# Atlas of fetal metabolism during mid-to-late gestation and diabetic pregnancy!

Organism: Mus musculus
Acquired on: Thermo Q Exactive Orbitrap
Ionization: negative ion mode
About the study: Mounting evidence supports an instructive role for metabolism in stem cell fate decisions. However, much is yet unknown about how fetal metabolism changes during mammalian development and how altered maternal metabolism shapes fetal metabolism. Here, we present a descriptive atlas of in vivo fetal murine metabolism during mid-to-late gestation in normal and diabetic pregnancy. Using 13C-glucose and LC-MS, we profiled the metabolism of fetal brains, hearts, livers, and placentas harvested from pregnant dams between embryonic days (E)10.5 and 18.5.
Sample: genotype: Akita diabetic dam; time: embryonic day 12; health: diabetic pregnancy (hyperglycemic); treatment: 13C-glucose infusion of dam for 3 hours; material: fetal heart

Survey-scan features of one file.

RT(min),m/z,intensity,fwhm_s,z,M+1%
5.33,151.0147,2.2e4,22,-,-
5.33,83.0124,1.2e4,31,-,-
5.39,85.0280,2.0e5,44,-,-
5.39,199.1097,1.2e5,22,-,-
5.39,198.9603,9.5e4,25,-,-
5.39,408.0717,4.8e4,25,-,-
5.39,391.0308,4.2e4,15,-,-
5.39,519.0397,3.9e4,28,-,-
5.39,497.0581,3.8e4,28,-,-
5.39,630.0980,3.1e4,12,-,-
5.39,213.1848,2.4e4,79,-,-
5.39,224.0819,2.2e4,139,-,-
5.39,719.0821,2.2e4,15,-,-
5.39,821.2561,2.1e4,25,-,-
5.39,279.0978,2.0e4,25,-,-
5.39,166.0212,1.9e4,82,-,-
5.39,613.0899,1.9e4,22,-,-
5.39,843.2373,1.7e4,18,-,-
5.39,386.1808,1.6e4,79,-,-
5.44,242.0772,1.2e5,28,-,-
5.44,199.1121,1.2e5,31,-,-
5.44,324.0513,8.3e4,18,-,-
5.44,182.9555,8.2e4,69,-,-
5.44,127.0749,5.7e4,44,-,-
5.44,280.0679,4.8e4,25,-,-
5.44,413.0453,4.7e4,25,-,-
5.44,146.0808,4.3e4,34,-,-
5.44,254.9944,3.4e4,40,-,-
5.44,247.1177,2.8e4,28,-,-
5.44,126.0017,2.5e4,31,-,-
5.44,798.1877,2.4e4,18,-,-
5.44,250.1440,2.0e4,168,-,-
5.44,145.1219,2.0e4,126,-,-
5.44,85.0028,1.6e4,56,-,-
5.44,183.1014,1.6e4,86,-,-
5.44,197.0805,1.4e4,41,-,-
5.48,576.1613,1.4e5,22,1,25
5.48,99.0071,1.0e5,34,-,-
5.48,152.5332,9.9e4,28,-,-
5.48,265.0088,9.4e4,44,-,-
